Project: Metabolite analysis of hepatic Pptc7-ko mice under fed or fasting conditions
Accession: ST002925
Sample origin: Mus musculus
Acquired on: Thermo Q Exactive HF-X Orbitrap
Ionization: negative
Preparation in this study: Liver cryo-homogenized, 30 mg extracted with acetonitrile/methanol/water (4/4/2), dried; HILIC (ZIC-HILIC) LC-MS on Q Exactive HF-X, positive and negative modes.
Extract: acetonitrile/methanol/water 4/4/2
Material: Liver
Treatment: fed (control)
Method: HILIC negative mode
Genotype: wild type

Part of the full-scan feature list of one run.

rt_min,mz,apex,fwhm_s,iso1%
8.52,141.046,7.9e5,18,-
8.53,296.617,2.9e6,3,27
8.53,285.085,1.1e6,5,-
8.53,116.050,9.8e5,5,-
8.53,594.241,6.5e5,4,35
8.54,282.084,1.8e6,5,10
8.54,131.034,1.2e6,3,-
8.57,99.008,1.2e6,12,-
8.57,140.984,7.4e5,3,-
8.58,212.090,4.2e6,5,7
8.58,288.076,1.9e6,5,12
8.58,85.003,1.3e6,10,-
8.58,124.001,1.2e6,41,-
8.58,129.990,7.2e5,3,-
8.58,79.956,6.9e5,3,-
8.58,370.079,6.7e5,4,-
8.58,272.099,6.6e5,5,14
8.58,215.064,6.2e5,6,-
8.60,317.976,1.1e6,32,-
8.60,184.009,8.3e5,44,-
8.62,143.990,3.2e6,65,-
8.62,234.975,1.6e6,60,-
8.62,148.969,1.3e6,56,-
8.62,119.946,1.3e6,14,-
8.65,146.850,1.6e6,11,-
8.65,141.123,1.6e6,9,5
8.65,147.079,9.5e5,9,-
8.65,218.958,7.3e5,28,-
8.65,387.026,6.1e5,41,-
8.67,569.160,7.1e5,3,22
8.69,147.962,7.3e5,55,-
8.70,127.000,3.1e6,22,-
8.70,148.906,1.2e6,3,-
8.70,143.020,1.5e6,100,-
8.71,305.023,1.8e6,62,-
8.71,553.183,1.5e6,3,23
8.71,202.987,6.4e5,15,-
8.72,85.003,1.1e6,3,-
8.72,141.048,7.0e5,5,-
8.73,140.986,1.1e6,14,-
8.74,158.988,6.4e5,72,-
8.77,79.956,8.6e5,6,-
8.77,124.001,7.4e5,24,-
8.78,381.009,1.5e6,36,-
8.78,359.014,1.4e6,54,20
8.78,456.995,7.2e5,33,-
8.79,99.008,1.1e6,7,-
8.79,141.046,9.3e5,29,-
8.82,148.906,1.1e6,2,-
8.83,119.946,1.1e6,7,-
8.84,223.019,5.6e6,64,-
8.84,283.028,2.4e6,55,-
8.84,135.970,1.2e6,21,-
8.84,216.795,7.9e5,12,-
8.84,88.969,6.2e5,12,-
8.85,230.046,1.8e6,7,7
8.85,306.033,8.7e5,5,-
8.86,99.008,1.0e6,4,-
8.86,148.906,1.0e6,5,-
8.86,87.044,8.2e5,4,-
8.87,174.992,1.1e6,69,-
8.87,140.985,9.5e5,10,-
8.88,244.067,5.4e6,11,6
8.88,217.048,3.8e6,13,8
8.88,272.062,1.1e6,11,9
8.88,241.092,6.8e5,9,-
8.89,537.205,7.3e5,3,20
8.90,141.123,2.0e6,20,-
8.92,80.964,7.1e5,4,-
8.93,116.024,2.0e6,3,-
8.94,116.933,1.9e6,16,-
8.95,99.008,1.0e6,9,-
8.96,203.022,2.8e6,59,-
8.96,463.012,6.2e5,31,-
8.96,148.906,9.6e5,5,-
8.98,202.026,2.2e6,60,19
8.98,127.000,2.2e6,18,-
8.98,374.992,2.1e6,54,-
8.98,148.043,9.2e5,6,-
8.98,224.962,8.9e5,4,-
8.98,141.979,6.4e5,5,-
8.99,116.971,9.4e5,4,-
9.02,118.950,6.1e5,26,-
9.05,116.034,7.0e5,10,-
9.06,116.024,1.9e6,5,-
9.06,85.003,9.7e5,5,-
9.07,148.906,7.6e5,8,-
9.08,140.986,9.6e5,17,-
9.08,219.007,7.1e5,58,-
9.09,130.086,1.9e6,6,-
9.09,127.896,1.3e6,11,-
9.09,99.008,9.2e5,10,-
9.10,85.003,9.8e5,2,-
9.13,85.003,1.1e6,2,-
9.13,146.081,1.1e6,6,-
9.13,84.950,1.6e6,3,-
9.17,84.950,1.6e6,8,-
9.18,108.995,1.2e6,4,-
9.19,114.935,1.9e6,3,-
9.19,131.034,1.8e6,5,-
9.20,87.008,1.7e6,4,-
9.21,140.908,1.1e6,3,-
9.21,125.023,1.1e6,6,-
9.22,75.008,2.9e6,9,-
9.22,274.061,1.9e6,6,13
9.22,255.072,1.2e6,5,12
9.22,187.108,6.3e5,8,-
9.23,198.074,1.7e6,6,8
9.23,269.088,9.8e5,16,15
9.23,258.083,9.3e5,5,20
9.23,321.080,9.0e5,20,17
9.23,350.089,6.2e5,4,-
9.23,217.082,6.0e5,4,-
9.24,176.092,4.7e6,5,7
9.25,146.045,5.7e6,3,6
9.25,87.008,2.1e6,3,-
9.25,85.003,9.1e5,51,-
9.26,149.045,2.1e6,16,-
9.26,367.105,1.7e6,9,14
9.26,340.103,6.4e5,3,-
9.27,95.013,1.9e6,15,7
9.27,152.995,1.8e6,4,-
9.27,165.033,1.4e6,6,-
9.27,99.008,9.1e5,3,-
9.28,83.013,8.9e5,9,-
9.30,84.950,1.6e6,5,-
9.31,308.098,2.5e6,4,12
9.31,222.061,9.6e5,17,-
9.31,99.008,9.4e5,6,-
9.31,108.995,8.1e5,4,-
9.31,225.061,6.5e5,14,-
9.32,85.028,4.9e6,16,5
9.32,131.034,3.0e6,15,7
9.33,222.134,9.9e5,9,-
9.34,87.008,2.3e6,10,5
9.34,83.013,9.3e5,8,-
9.34,140.985,6.5e5,13,-
9.34,144.037,5.8e5,17,-
9.35,125.023,1.8e6,16,-
9.35,162.048,1.2e6,16,-
9.36,221.066,4.6e6,11,9
9.37,146.045,2.6e6,3,8
9.37,214.968,6.1e5,57,-
9.38,360.130,3.6e6,5,20
9.38,493.143,9.4e5,4,23
9.38,515.073,8.6e5,5,23
9.38,338.056,7.9e5,6,15
9.39,185.021,4.9e6,4,5
9.39,129.038,7.5e5,6,-
9.40,308.098,1.5e6,4,-
9.40,262.069,1.2e6,5,12
9.40,152.995,1.1e6,3,-
9.41,218.006,3.8e6,60,-
9.41,120.037,1.6e6,7,-
9.41,337.044,7.9e5,5,-
9.41,205.065,6.3e5,3,-
9.42,220.995,1.3e6,60,-
9.42,219.977,9.0e5,59,-
9.42,469.089,6.6e5,5,23
9.43,84.950,1.7e6,7,-
9.43,116.024,1.4e6,3,-
9.43,140.908,1.1e6,4,-
9.44,99.008,1.0e6,3,-
9.44,216.795,5.8e5,12,-
9.46,269.075,6.9e5,5,-
9.46,145.061,6.4e5,6,-
9.49,141.047,7.1e5,7,-
9.49,208.985,2.9e6,27,8
9.50,140.907,2.3e6,7,-
9.50,141.123,1.8e6,4,-
9.50,128.071,8.6e5,6,-
9.50,146.849,8.1e5,3,-
9.50,130.086,7.3e5,25,-
9.50,119.946,6.8e5,10,-
9.50,147.079,6.5e5,3,-
9.50,154.875,6.1e5,8,-
9.51,116.024,1.6e6,7,-
9.51,99.008,1.3e6,7,-
9.53,111.008,8.9e5,20,-
9.56,105.018,6.6e5,18,-
9.58,216.098,1.2e6,5,12
9.59,114.935,2.8e6,14,-
9.59,120.037,1.5e6,19,-
9.60,116.933,1.3e6,10,-
9.60,140.985,8.6e5,8,-
9.60,148.969,7.2e5,20,-
9.61,295.139,3.2e6,3,16
9.61,145.013,1.0e6,23,-
9.62,173.056,2.0e6,5,9
9.62,116.024,1.6e6,9,10
9.64,116.927,1.2e6,9,-
9.64,119.946,7.7e5,15,-
9.65,196.072,2.9e6,6,8
9.65,99.008,1.5e6,8,-
9.65,254.961,9.6e5,38,-
9.66,408.090,2.8e6,5,15
9.66,114.935,2.7e6,5,-
9.67,111.008,9.5e5,8,-
9.69,453.112,1.2e6,4,23
9.69,302.088,8.5e5,5,21
9.69,305.044,7.1e5,6,-
9.70,348.087,3.0e6,5,12
9.70,495.119,1.2e6,5,31
9.70,167.931,1.1e6,20,-
9.70,370.069,7.3e5,5,15
9.73,102.055,1.4e6,3,-
9.73,140.985,7.0e5,14,-
9.74,552.688,6.8e5,3,64
9.76,141.123,8.8e5,15,-
9.77,111.008,1.2e6,10,-
9.78,173.008,3.6e6,25,-
9.78,151.017,3.3e6,4,3
9.78,290.945,2.0e6,9,14
9.78,220.007,1.1e6,5,-
9.78,537.665,9.4e5,3,62
9.79,525.664,2.1e6,3,57
9.79,132.867,2.1e6,5,-
9.79,129.018,1.8e6,16,-
9.79,99.008,1.5e6,5,-
9.79,112.987,1.4e6,10,-
9.79,253.031,1.0e6,18,-
9.79,210.982,1.0e6,27,-
9.79,196.058,9.6e5,5,-
9.79,132.066,9.4e5,4,-
9.79,166.053,6.7e5,34,-
9.79,114.935,4.6e6,22,3
9.79,207.050,3.0e6,5,9
9.79,84.950,1.8e6,10,-
9.79,127.896,8.9e5,20,-
9.79,216.830,6.6e5,13,-
9.79,205.866,6.1e5,12,-
9.80,513.665,3.5e6,3,36
9.80,524.657,8.4e5,4,55
9.80,221.800,8.3e5,12,-
9.80,102.019,7.5e5,65,-
9.81,501.665,3.8e6,4,39
9.81,512.656,1.0e6,4,59
9.82,500.657,3.4e6,3,46
9.82,174.981,2.1e6,5,-
9.82,113.023,1.7e6,14,-
9.82,175.065,1.7e6,8,8
9.82,223.798,1.2e6,12,-
9.82,88.011,8.4e5,7,-
9.83,88.039,1.2e6,6,-
9.83,281.124,8.9e5,6,-
9.83,225.795,6.8e5,12,-
9.84,203.868,6.0e5,13,-
9.85,487.649,9.9e5,4,45
9.86,174.457,6.2e5,5,-
9.87,120.037,1.6e6,16,-
9.87,139.050,8.7e5,4,-
9.87,174.016,7.8e5,8,-
9.88,214.832,1.8e6,13,-
9.88,351.056,1.8e6,5,16
9.88,116.933,1.7e6,15,-
9.88,253.002,1.5e6,5,-
9.88,212.834,1.5e6,13,-
9.88,260.002,1.2e6,7,-
9.88,486.641,8.5e5,3,-
9.88,492.641,7.5e5,4,41
9.88,257.027,7.4e5,5,-
9.88,330.979,6.4e5,6,-
9.88,274.950,6.2e5,7,-
9.89,166.028,5.3e6,4,-
9.89,116.024,1.5e6,11,-
9.89,485.633,6.0e5,3,55
9.90,293.891,8.8e5,13,-
9.90,312.898,7.2e5,11,-
9.90,371.083,6.1e5,6,-
9.91,370.868,3.4e6,12,25
9.91,259.130,1.8e6,4,16
9.91,234.921,1.7e6,13,-
9.91,311.901,8.8e5,10,-
9.92,292.891,4.6e6,12,-
9.92,173.957,4.1e6,42,-
9.92,292.946,2.7e6,38,-
9.92,233.924,2.5e6,13,14
9.92,140.907,1.2e6,6,-
9.92,96.975,1.0e6,27,-
9.92,305.045,7.7e5,7,-
9.92,155.946,7.6e5,32,-
9.93,208.934,4.1e6,29,-
9.93,267.108,3.4e6,5,-
9.93,286.912,1.9e6,12,-
9.93,210.931,1.7e6,14,-
9.93,288.909,8.4e5,10,-
9.93,270.101,6.2e5,43,-
9.94,158.938,2.7e6,13,-
9.94,132.867,2.1e6,7,-
9.94,167.931,1.0e6,8,-
9.94,237.950,8.8e5,10,-
9.94,327.046,6.6e5,4,-
9.94,435.066,6.4e5,3,-
9.94,392.907,6.3e5,10,-
9.95,236.953,1.2e6,11,-
9.95,242.051,8.7e5,9,-
9.96,230.996,1.3e6,5,-
9.96,195.905,1.1e6,8,10
9.96,246.991,7.1e5,5,-
9.97,784.150,4.4e6,4,31
9.97,134.894,3.6e6,7,-
9.97,391.571,1.8e6,3,32
9.98,272.883,2.3e6,7,-
9.98,586.095,2.3e6,4,21
9.98,84.950,2.2e6,9,-
9.98,315.927,1.3e6,10,-
9.98,136.891,1.1e6,6,-
9.98,806.132,9.2e5,4,-
9.98,161.913,8.8e5,6,-
9.98,177.040,8.6e5,18,-
9.98,117.928,8.0e5,10,-
9.98,362.102,7.0e5,4,-
9.99,116.024,1.4e6,4,-
9.99,181.028,8.3e5,3,-
9.99,295.920,5.9e5,9,-
10.00,187.108,1.1e6,5,10
10.00,294.888,7.1e5,11,-
10.00,373.897,6.8e5,8,-
10.01,310.902,4.9e6,13,-
10.01,391.908,3.4e6,10,-
10.01,174.954,2.8e6,35,-
10.01,314.930,1.9e6,10,-
10.01,336.898,1.5e6,14,-
10.01,430.835,9.0e5,12,-
10.01,388.062,7.8e5,3,-
10.01,469.885,7.5e5,10,28
10.01,233.978,6.4e5,44,22
10.01,140.985,6.7e5,6,-
10.02,208.984,2.1e6,3,-
10.02,135.944,1.3e6,6,-
10.03,241.011,4.7e6,3,7
10.03,453.927,1.6e6,3,-
10.03,378.097,1.0e6,4,17
10.03,151.012,9.0e5,4,-
10.04,375.949,4.1e6,3,18
10.04,491.094,1.4e6,3,-
10.04,303.032,1.1e6,4,-
10.05,297.972,5.0e6,6,-
10.05,305.081,3.8e6,5,12
10.05,193.035,1.2e6,6,-
10.05,281.996,1.1e6,8,-
10.05,306.040,7.2e5,2,-
10.05,320.065,6.2e5,7,-
10.07,123.670,7.7e5,4,-
10.08,206.010,5.3e6,9,6
10.08,165.040,3.1e6,12,-
10.08,181.028,9.4e5,3,-
10.08,411.983,7.5e5,7,-
10.09,123.668,2.4e6,5,-
10.09,124.346,2.3e6,3,-
10.09,521.033,8.2e5,7,-
10.09,999.109,6.3e5,5,-
10.10,81.952,4.2e6,5,-
10.10,124.418,1.4e6,5,-
10.10,187.002,9.7e5,7,-
10.10,286.978,7.4e5,7,-
10.10,123.303,7.2e5,6,-
10.10,81.961,6.1e5,4,-
10.11,624.066,4.2e6,4,16
10.11,749.080,3.6e6,5,18
10.11,106.980,2.3e6,6,-
10.11,80.964,1.6e6,9,-
10.11,123.595,1.2e6,5,-
10.11,374.036,1.0e6,3,-
10.11,123.302,6.8e5,5,-
10.12,874.095,2.8e6,5,37
10.12,150.022,1.6e6,5,-
10.12,223.932,9.6e5,5,-
10.12,123.370,9.2e5,4,-
10.12,248.766,8.8e5,3,-
10.12,125.910,8.4e5,3,-
10.12,250.019,8.2e5,5,-
10.12,249.274,8.1e5,2,-
10.12,128.006,7.3e5,5,-
10.12,124.648,7.1e5,6,-
10.12,126.093,7.0e5,3,-
10.12,124.716,6.2e5,6,-
10.13,455.145,8.2e5,4,-
10.14,433.113,6.5e5,4,-
10.14,473.101,4.9e6,4,16
10.14,452.137,1.7e6,3,-
10.14,119.975,1.0e6,10,-
10.14,124.346,8.2e5,2,-
10.14,419.957,7.3e5,8,-
10.15,411.074,3.0e6,4,15
10.15,114.055,2.2e6,9,-
10.15,340.067,2.1e6,3,19
10.15,314.099,1.9e6,3,-
10.15,661.104,8.4e5,2,-
10.16,448.012,3.3e6,3,16
10.16,635.154,2.4e6,3,20
10.16,305.045,1.9e6,5,-
10.16,433.056,1.8e6,6,-
10.16,125.899,1.2e6,16,-
10.16,347.666,1.1e6,2,-
10.16,308.098,1.0e6,5,-
10.16,130.086,9.2e5,20,-
10.16,135.894,9.2e5,5,-
10.16,137.986,6.6e5,10,-
10.17,158.938,2.5e6,11,-
